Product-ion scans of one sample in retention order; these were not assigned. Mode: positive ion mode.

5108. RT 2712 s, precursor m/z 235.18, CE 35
# S, over 30%
85.91
# M, 5 to 30%
86.93

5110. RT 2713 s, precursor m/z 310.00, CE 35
# S, over 30%
281.86,267.86,245.95
# M, 5 to 30%
243.95,203.88,246.95,244.95,176.96,280.86,282.90,201.89,209.05,266.75,210.00,175.00,239.88,210.96,268.88,174.84
# W, up to 5%
281.18,224.90,207.98,202.72,265.87,280.04,179.91,248.10

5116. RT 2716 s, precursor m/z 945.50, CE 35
# S, over 30%
615.09,439.15,421.23,597.17,764.82
# M, 5 to 30%
457.06,571.23,457.33,579.35,579.08,552.95,588.70,588.93,622.30,570.87,927.28,863.60,423.22,588.45,861.21,440.12,553.17,782.69,921.54,921.85,747.22,876.79,764.24

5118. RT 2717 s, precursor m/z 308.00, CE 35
# S, over 30%
279.86,243.95,265.86,201.90
# M, 5 to 30%
244.99,280.92,174.94,209.04,208.00,266.85,177.03
# W, up to 5%
222.83,179.95,237.87,202.93,202.74,209.99,298.03,215.92,245.91

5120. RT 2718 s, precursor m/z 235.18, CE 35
# S, over 30%
85.95
# M, 5 to 30%
86.96

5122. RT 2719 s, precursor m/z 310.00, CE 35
# S, over 30%
281.92,246.00,267.87,244.00,203.96
# M, 5 to 30%
245.00,246.91,201.90,176.85,281.01,282.96,209.99,266.95,209.86,208.95,268.91,174.93,266.72,202.92
# W, up to 5%
208.00,239.96,265.75,180.02,210.93,300.60,241.85,182.04,204.89

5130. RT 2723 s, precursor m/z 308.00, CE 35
# S, over 30%
243.99,279.90,265.89,201.87
# M, 5 to 30%
244.96,280.93,174.90,209.07,208.05,266.83,179.94
# W, up to 5%
202.78,222.88,177.04,237.87,215.89,176.82,209.92,245.98

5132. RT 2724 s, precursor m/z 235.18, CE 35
# S, over 30%
85.92
# M, 5 to 30%
86.92

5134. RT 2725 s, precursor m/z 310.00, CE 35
# S, over 30%
281.85,245.99,267.83
# M, 5 to 30%
244.00,244.98,203.86,280.89,246.95,282.86,176.90,201.91,266.94,209.01,210.09,268.86,179.95,239.87,174.91
# W, up to 5%
210.98,208.01,239.66,265.88,202.81,224.89,203.00,217.82,204.87

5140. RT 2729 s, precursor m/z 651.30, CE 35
# S, over 30%
494.13
# M, 5 to 30%
615.15,495.13,619.13,616.10,620.09,633.00
# W, up to 5%
436.08,601.06,591.14,634.06,462.00,463.00

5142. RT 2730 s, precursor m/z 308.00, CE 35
# S, over 30%
244.00,279.95,265.86,201.92,245.05
# M, 5 to 30%
280.93,174.87,209.02,266.84,176.96,208.05
# W, up to 5%
246.06,215.91,180.03,237.91,222.99,179.86,210.07,202.91,223.18

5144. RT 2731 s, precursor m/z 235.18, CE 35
# S, over 30%
85.96
# M, 5 to 30%
86.94

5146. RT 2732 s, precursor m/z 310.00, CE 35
# S, over 30%
281.92,245.96,267.87,244.00
# M, 5 to 30%
203.92,244.99,246.90,280.93,201.90,176.96,209.01,282.91,208.04,266.87,210.95,268.80,174.95,210.07,239.95,224.87
# W, up to 5%
202.83,302.06,268.47,179.95,218.06,265.91,175.92,279.93

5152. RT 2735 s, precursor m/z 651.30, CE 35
# S, over 30%
494.15
# M, 5 to 30%
495.14,619.15,615.12,620.18,616.06,633.19
# W, up to 5%
436.12,601.15,632.28,633.91,591.27,634.18,462.02,479.96,618.09,590.96,632.05,602.17,437.06

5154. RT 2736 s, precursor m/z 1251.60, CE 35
# S, over 30%
455.11,634.84,473.03,973.13,972.85,1118.79,1119.06,437.14,1105.04,618.92,631.05,437.36,810.77,780.66,1118.41,780.97
# M, 5 to 30%
1236.60,648.97,1124.60,648.68,811.01,618.56,955.77,1158.09,844.67,1144.48,630.79,1032.42

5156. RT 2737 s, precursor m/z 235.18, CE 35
# S, over 30%
85.91
# M, 5 to 30%
86.97
# W, up to 5%
194.90

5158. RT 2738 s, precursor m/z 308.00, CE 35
# S, over 30%
279.92,243.89,265.82,201.87
# M, 5 to 30%
244.95,174.90,208.97,208.00,280.96,266.82,180.00,215.97
# W, up to 5%
237.86,202.97,246.04,176.96,281.91,222.82,261.04

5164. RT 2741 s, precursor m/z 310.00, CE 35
# S, over 30%
281.90,245.96,267.81,243.95
# M, 5 to 30%
203.91,246.94,244.99,282.88,176.91,280.95,207.94,201.86,209.10,266.79,174.91,208.92,211.04
# W, up to 5%
268.89,179.93,239.81,202.96,210.10,279.99,209.89,241.86,175.94,202.73,265.83

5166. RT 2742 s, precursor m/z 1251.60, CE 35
# S, over 30%
455.11,1105.08,1231.93,973.05,437.13,1231.04,972.73,1118.87,1119.13,1118.64,630.92,635.12,1118.50,472.88,634.73,876.36,634.91,473.17,780.86
# M, 5 to 30%
436.72,1104.64,1146.70,619.05,1067.82,1146.90,648.89,1213.75,1216.39

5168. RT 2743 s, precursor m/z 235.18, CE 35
# S, over 30%
85.91
# M, 5 to 30%
86.96

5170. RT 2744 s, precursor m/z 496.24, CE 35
# S, over 30%
461.06,478.75
# M, 5 to 30%
285.17
# W, up to 5%
303.05,302.74,443.04

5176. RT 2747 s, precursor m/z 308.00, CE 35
# S, over 30%
279.92,243.99,265.87,201.95
# M, 5 to 30%
245.00,280.96,208.97,174.90,207.99,176.96,266.92,180.09
# W, up to 5%
266.68,222.91,237.86,202.88,215.98,246.04

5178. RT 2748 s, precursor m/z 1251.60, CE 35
# S, over 30%
455.19,1104.98,1118.85,437.10,437.36,973.00,1119.21,630.96,619.01,1231.39,613.07,990.81,1198.18
# M, 5 to 30%
634.96,1118.46,617.28,780.82,810.85,972.61,781.08,473.01,419.20,792.65,473.27,1100.76,942.72,965.21,648.86

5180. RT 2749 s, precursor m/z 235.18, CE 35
# S, over 30%
85.91
# W, up to 5%
86.95

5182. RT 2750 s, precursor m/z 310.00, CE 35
# S, over 30%
281.90,246.00,267.84
# M, 5 to 30%
243.95,203.91,244.96,176.92,282.87,246.95,280.94,201.95,209.00,266.86,268.91,202.86
# W, up to 5%
210.99,209.88,174.84,207.95,239.91,181.89,180.03,265.64,224.87,252.97,179.86,265.84

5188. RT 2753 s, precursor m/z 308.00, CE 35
# S, over 30%
279.96,243.96,265.87,201.90
# M, 5 to 30%
245.00,280.91,174.85,207.94,209.01,237.87,266.87
# W, up to 5%
177.00,180.01,202.93,239.82,222.90,215.95

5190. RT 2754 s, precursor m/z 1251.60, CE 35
# S, over 30%
1231.30,1210.06,1194.68,972.78,1104.91,455.22,1063.85,1191.94
# M, 5 to 30%
437.21,454.92,1205.57,1118.86,612.77,1218.67,1173.49,1216.03,1207.03,1121.88,1001.54,618.84,839.48,557.73,617.05,811.13,1180.49,1221.79,1103.57,1117.13

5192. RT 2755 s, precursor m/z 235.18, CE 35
# S, over 30%
85.93
# M, 5 to 30%
86.96

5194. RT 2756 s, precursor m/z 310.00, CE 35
# S, over 30%
281.89,245.99,267.86,243.99
# M, 5 to 30%
203.91,244.99,246.89,280.96,176.88,282.88,201.86,209.01,266.87,209.96,268.84,207.93
# W, up to 5%
202.84,211.02,265.90,174.91,204.96,239.81,180.01

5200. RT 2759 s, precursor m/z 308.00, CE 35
# S, over 30%
279.92,243.91,265.78,201.91
# M, 5 to 30%
244.99,174.90,280.97,208.97,207.96,266.83,237.90,244.55
# W, up to 5%
180.05,215.94,267.92,176.87,202.85,222.86,177.09,210.03,249.06,281.88,245.94

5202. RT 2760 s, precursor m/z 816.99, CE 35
# S, over 30%
439.86,441.83,437.91
# M, 5 to 30%
345.86,440.86,343.90,533.91,438.91,241.96,442.80,535.97
# W, up to 5%
457.38,619.00,347.81,801.96,777.71,736.23,772.37,531.93,679.75,457.77,771.32,616.98,443.84,761.43,243.94,785.31,244.16

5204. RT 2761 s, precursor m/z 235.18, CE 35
# S, over 30%
85.93
# M, 5 to 30%
87.00

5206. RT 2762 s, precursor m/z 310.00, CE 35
# S, over 30%
281.86,245.92,267.81,243.95
# M, 5 to 30%
244.96,203.87,246.93,280.84,176.88,282.91,201.82,266.82,268.79,201.99,208.98,210.00,207.99,210.96,174.86,202.87
# W, up to 5%
239.92,266.59,224.82,175.96,179.96,253.01,247.81,239.70

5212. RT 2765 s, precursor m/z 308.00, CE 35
# S, over 30%
279.90,243.96,265.83
# M, 5 to 30%
201.91,245.00,174.86,208.96,280.94,207.99,266.82
# W, up to 5%
176.95,179.96,216.00,202.92,237.78,246.04,290.92,222.88

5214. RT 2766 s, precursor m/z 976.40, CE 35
# S, over 30%
844.26,569.09,551.06,567.09,845.23
# M, 5 to 30%
712.27,437.14,419.05,552.11,846.30,435.05,861.36,570.15,713.14,943.81,713.36,959.17,580.19,843.20,958.25,862.33,898.77,568.11,287.09,952.00
# W, up to 5%
746.22,957.95,878.33

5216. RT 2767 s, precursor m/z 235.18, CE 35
# S, over 30%
85.92
# M, 5 to 30%
86.94

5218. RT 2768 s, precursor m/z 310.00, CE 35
# S, over 30%
281.91,246.00,267.82
# M, 5 to 30%
243.88,203.90,244.95,280.98,246.96,176.85,282.83,209.01,282.99,201.82,266.91,239.83,207.96,174.87,210.01,268.83,266.70
# W, up to 5%
202.86,224.86,211.00,253.06,204.94

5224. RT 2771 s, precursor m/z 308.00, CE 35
# S, over 30%
243.92,279.88,265.81,201.83,244.93
# M, 5 to 30%
174.95,209.01,208.01,280.94,266.82,177.02,179.95
# W, up to 5%
290.93,202.99,216.00,245.99,282.03,237.83,202.83,260.95,261.08,267.92,222.79

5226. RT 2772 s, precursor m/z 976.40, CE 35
# S, over 30%
844.28,569.09,551.08,845.25
# M, 5 to 30%
567.09,712.23,552.13,419.04,437.10,861.29,570.06,846.25,713.18,435.08,568.12,958.36,580.17,782.49
# W, up to 5%
860.85,862.31,878.36,843.44,958.01,877.98,933.42,438.12,714.24,843.17

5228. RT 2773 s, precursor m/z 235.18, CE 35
# S, over 30%
85.92
# M, 5 to 30%
86.92

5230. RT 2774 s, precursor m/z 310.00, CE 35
# S, over 30%
281.90,267.87,245.99,244.01
# M, 5 to 30%
203.90,245.02,246.91,201.94,282.88,280.95,209.04,176.88,268.87,266.91,211.05,174.85
# W, up to 5%
210.03,239.87,207.97,203.03,224.88,179.99,265.89,175.92

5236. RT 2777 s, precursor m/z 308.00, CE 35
# S, over 30%
279.95,243.98,265.82,201.90
# M, 5 to 30%
244.95,280.96,174.90,208.93,207.96,176.99,237.94,222.90,266.82
# W, up to 5%
179.93,215.92,246.05,291.03,261.05,203.00,290.78,290.47,281.97

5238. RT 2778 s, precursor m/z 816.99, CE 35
# S, over 30%
439.91,441.82,437.92
# M, 5 to 30%
440.87,345.92,347.90,343.93,533.88,438.93,535.87,457.44,443.90,786.49,241.99
# W, up to 5%
457.20,754.38,531.78,618.94,531.96,442.86,736.41,440.47,795.72,739.03,771.72,259.79,621.06,347.13

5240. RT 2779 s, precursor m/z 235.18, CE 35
# S, over 30%
85.95
# M, 5 to 30%
87.00

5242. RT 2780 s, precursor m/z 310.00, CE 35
# S, over 30%
281.91,267.81,245.96
# M, 5 to 30%
243.88,203.91,282.92,244.95,246.96,281.02,201.85,176.89,246.75,266.82,209.05,208.87,202.81,207.99
# W, up to 5%
239.92,268.90,210.88,209.82,224.90,204.99,211.09,210.01,175.00,268.64,179.79

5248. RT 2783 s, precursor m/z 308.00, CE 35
# S, over 30%
243.92,279.95,265.82
# M, 5 to 30%
201.90,244.96,208.95,207.92,280.95,174.90,266.81,176.94
# W, up to 5%
237.94,245.94,202.91,220.99,216.00,179.81,180.05,290.92,222.80,239.88

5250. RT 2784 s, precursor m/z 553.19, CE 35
# S, over 30%
305.00,287.03,167.01
# M, 5 to 30%
177.03,466.98,466.74,288.05,324.13,306.03,165.02,457.05,535.88,535.12,536.13,529.74,497.86,542.61,481.59,542.81,426.23,534.83,536.32,533.70,529.22,518.36,258.91,532.86,410.95

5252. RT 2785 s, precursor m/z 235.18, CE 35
# S, over 30%
85.95
# W, up to 5%
86.96

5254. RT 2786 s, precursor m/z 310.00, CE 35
# S, over 30%
281.94,245.92,267.81,243.92
# M, 5 to 30%
203.90,244.91,246.95,280.95,201.88,209.04,176.89,268.88,283.05,282.78,266.81,210.07,207.92,265.85,210.85,174.86
# W, up to 5%
209.82,221.01,202.86,208.23,283.96,224.73,240.00,180.02

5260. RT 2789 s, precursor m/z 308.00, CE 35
# S, over 30%
279.91,243.95,265.87,201.87
# M, 5 to 30%
244.96,174.91,209.01,280.94,266.83,208.00,176.95
# W, up to 5%
237.84,180.01,202.96,221.00,215.78,222.92

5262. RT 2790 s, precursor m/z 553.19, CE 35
# S, over 30%
305.05,287.00,167.05
# M, 5 to 30%
467.01,541.60,177.00,324.07,306.07,165.06,324.27,287.86,519.67,534.95,504.39,457.51,168.04,468.01,542.21,392.03,534.26,529.27,427.12,324.99,460.68,459.99,408.67,522.00,444.77

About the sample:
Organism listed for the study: Lotus japonicus
MS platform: LTQ-FT (Thermo Fisher Scientific)
Sample: tissue: leaf; organism: Lotus japonicus; ecotype: MG-20
Title: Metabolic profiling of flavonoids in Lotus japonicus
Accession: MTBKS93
